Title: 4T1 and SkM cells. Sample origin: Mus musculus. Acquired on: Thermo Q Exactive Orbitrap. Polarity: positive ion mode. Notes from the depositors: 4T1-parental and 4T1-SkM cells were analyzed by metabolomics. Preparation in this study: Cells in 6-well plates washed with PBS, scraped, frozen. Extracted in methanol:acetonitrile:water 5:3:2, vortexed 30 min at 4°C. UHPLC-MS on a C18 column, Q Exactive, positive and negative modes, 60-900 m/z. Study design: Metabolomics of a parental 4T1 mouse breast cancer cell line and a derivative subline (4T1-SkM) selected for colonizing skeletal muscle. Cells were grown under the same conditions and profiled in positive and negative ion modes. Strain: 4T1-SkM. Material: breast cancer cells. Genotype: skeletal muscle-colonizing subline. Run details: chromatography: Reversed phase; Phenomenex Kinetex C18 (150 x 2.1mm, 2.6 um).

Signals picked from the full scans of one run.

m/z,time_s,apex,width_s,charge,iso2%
241.179,124,2.2e3,4,-,-
431.206,125,5.1e4,3,-,-
225.196,125,2.3e4,1,-,-
448.233,125,1.3e4,2,1,-
323.183,125,6.7e3,2,-,-
258.206,125,4.9e3,3,-,-
377.230,125,3.9e3,6,-,-
123.092,125,2.7e3,5,-,-
215.126,125,2.0e3,5,-,-
133.033,125,4.7e3,5,-,-
253.179,125,3.2e3,7,-,-
200.972,125,2.7e3,4,-,-
70.065,125,2.6e3,6,-,-
453.167,126,4.5e5,2,1,6
119.085,126,4.5e5,2,1,-
299.149,126,2.7e5,2,1,-
851.397,126,2.5e5,2,1,19
281.138,126,2.5e5,2,1,-
135.080,126,2.1e5,2,1,-
165.076,126,7.9e4,2,1,-
119.083,126,6.7e4,2,1,-
488.300,126,6.0e4,2,1,-
867.370,126,5.5e4,2,1,20
397.201,126,4.9e4,2,1,-
295.117,126,3.0e4,2,1,-
107.085,126,2.6e4,2,-,-
518.311,126,2.3e4,2,1,-
505.180,126,1.7e4,4,-,-
304.248,126,1.5e4,2,-,-
211.169,126,1.3e4,2,-,-
129.054,126,1.3e4,2,-,-
502.279,126,1.3e4,3,-,-
176.107,126,1.1e4,3,-,-
132.081,126,1.1e4,2,-,-
497.125,126,1.1e4,3,-,-
147.065,126,1.1e4,2,-,-
171.138,126,9.2e3,2,-,-
442.171,126,7.4e3,3,-,-
255.195,126,5.7e3,3,-,-
516.295,126,5.2e3,3,-,-
909.355,126,5.2e3,3,-,-
176.143,126,4.5e3,7,-,-
85.028,126,4.4e3,3,-,-
203.107,126,3.9e3,3,-,-
277.105,126,3.9e3,4,-,-
382.316,126,3.6e3,7,-,-
325.256,126,2.2e3,7,-,-
333.204,126,2.0e3,11,-,-
271.188,126,1.1e4,2,-,-
276.597,126,6.1e3,3,-,-
227.200,127,5.0e3,3,-,-
316.285,127,4.4e3,5,-,-
172.170,127,1.8e5,2,1,-
315.216,127,1.5e4,2,-,-
443.206,127,5.6e3,3,-,-
110.522,127,3.8e3,3,-,-
279.232,127,3.1e3,8,-,-
293.172,127,2.3e3,3,-,-
305.172,128,2.5e3,3,-,-
199.991,128,2.2e3,4,-,-
477.180,128,5.2e4,2,-,-
494.206,128,2.4e4,2,-,-
209.190,128,3.4e3,4,-,-
374.290,128,2.0e3,2,-,-
267.195,128,1.9e3,2,-,-
256.227,129,2.3e4,3,-,-
346.259,129,2.9e3,5,-,-
253.216,129,2.3e3,7,-,-
359.260,129,2.1e3,7,-,-
808.582,129,2.0e3,5,-,-
321.146,129,1.8e3,12,-,-
223.064,129,4.4e4,3,-,-
307.188,129,3.9e4,2,1,-
302.232,129,2.0e4,2,-,-
337.104,129,1.9e4,2,-,-
263.200,129,1.6e4,2,-,-
285.206,129,1.1e4,2,-,-
233.110,129,1.0e4,3,-,-
502.279,129,8.5e3,3,-,-
149.060,129,8.1e3,2,-,-
330.264,129,6.7e3,2,-,-
323.162,129,6.2e3,2,-,-
104.024,129,4.8e3,11,-,-
279.195,129,3.6e3,4,-,-
231.928,129,3.5e3,10,-,-
251.200,129,3.3e3,4,-,-
344.299,129,3.1e3,11,-,-
183.174,129,2.7e3,6,-,-
190.902,129,2.4e3,10,-,-
109.101,129,2.0e3,5,-,-
254.248,129,1.8e3,7,-,-
303.193,129,1.7e3,3,-,-
250.178,129,1.7e3,5,-,-
367.332,130,2.4e4,2,-,-
329.231,130,5.0e3,3,-,-
377.268,130,3.2e3,2,-,-
191.179,130,1.9e3,4,-,-
259.151,130,1.9e3,4,-,-
288.253,130,3.5e5,2,1,-
332.279,130,1.6e5,2,1,-
354.261,130,4.0e4,2,-,-
310.235,130,1.8e4,2,-,-
281.081,130,5.7e3,3,-,-
270.242,130,3.8e3,3,-,-
212.201,130,2.9e3,5,-,-
198.004,130,2.6e3,3,-,-
241.216,130,1.9e3,4,-,-
107.967,130,1.6e3,5,-,-
209.154,131,1.9e4,3,-,-
230.211,131,1.5e4,3,-,-
299.258,131,1.2e4,2,1,-
279.159,131,7.5e3,3,-,-
149.023,131,7.1e3,3,-,-
317.269,131,4.5e3,2,-,-
327.253,131,1.7e3,3,-,-
182.009,131,2.1e4,2,-,-
274.237,131,1.0e4,2,-,-
321.240,131,2.9e3,7,-,-
281.211,131,2.4e3,2,-,-
394.874,131,2.2e3,7,-,-
378.900,131,2.1e3,4,-,-
83.085,131,2.1e3,10,-,-
165.127,131,1.9e3,4,-,-
130.522,131,1.9e3,4,-,-
199.169,131,1.6e3,6,-,-
229.141,131,1.6e3,4,-,-
169.170,131,1.6e3,7,-,-
244.227,132,1.1e5,2,1,-
186.185,132,1.4e4,5,-,-
174.128,132,1.4e4,2,-,-
500.277,132,1.4e4,4,1,-
343.295,132,1.2e4,9,-,-
125.084,132,3.4e3,6,-,-
213.978,132,2.0e3,7,-,-
283.020,132,1.1e4,2,-,-
315.195,132,4.4e3,2,-,-
522.258,132,3.6e3,3,-,-
321.204,132,2.7e3,6,-,-
280.263,132,2.1e3,3,-,-
197.190,133,2.2e3,4,-,-
272.222,133,5.7e4,2,1,-
255.232,133,1.2e4,3,-,-
303.232,133,6.2e3,2,-,-
179.093,134,2.2e4,3,-,-
271.226,134,1.1e4,2,-,-
197.154,134,6.3e3,3,-,-
198.185,134,5.5e3,3,-,-
112.087,134,3.8e3,7,-,-
319.225,134,3.8e3,8,-,-
152.082,134,3.3e3,4,-,-
332.279,134,6.4e4,2,-,-
209.154,134,2.6e4,2,-,-
376.306,134,2.4e4,2,-,-
84.057,134,2.0e4,7,-,-
354.262,134,1.6e4,3,-,-
267.172,135,9.5e4,2,1,-
235.169,135,6.2e3,3,-,-
335.219,135,1.5e4,2,-,-
249.185,135,1.5e4,3,-,-
330.264,135,9.2e3,2,-,-
312.326,135,6.0e3,3,-,-
102.034,135,5.9e3,5,-,-
274.873,135,4.9e3,6,-,-
351.193,135,3.5e3,3,-,-
226.216,135,3.3e3,4,-,-
256.152,135,2.9e3,12,-,-
113.017,135,2.3e3,9,-,-
136.048,135,2.3e3,6,-,-
215.089,135,2.0e3,8,-,-
291.193,135,2.0e3,14,-,-
127.123,135,1.9e3,8,-,-
289.162,135,1.9e3,4,-,-
294.939,135,1.6e3,3,-,-
410.848,135,1.6e3,4,-,-
200.201,136,1.4e5,2,-,-
122.924,136,2.5e4,4,-,-
79.990,136,2.4e4,4,-,-
365.136,136,2.4e4,2,-,-
375.214,136,2.1e4,7,-,-
106.951,136,1.8e4,4,-,-
163.075,136,1.2e4,2,-,-
112.896,136,9.5e3,5,-,-
233.211,136,9.5e3,2,-,-
174.938,136,8.4e3,3,-,-
74.071,136,6.8e3,6,-,-
313.237,136,6.3e3,3,-,-
81.988,136,3.4e3,3,-,-
124.923,136,3.3e3,4,-,-
152.022,136,3.2e3,5,-,-
317.280,136,2.5e3,3,-,-
135.080,136,2.2e3,12,-,-
215.125,136,2.1e3,6,-,-
85.076,136,2.0e3,9,-,-
100.039,136,2.0e3,7,-,-
214.150,136,1.7e3,5,-,-
241.216,136,1.7e3,4,-,-
86.096,136,2.1e4,4,-,-
88.112,136,1.7e4,4,-,-
315.235,136,3.5e3,3,-,-
208.039,136,2.1e3,8,-,-
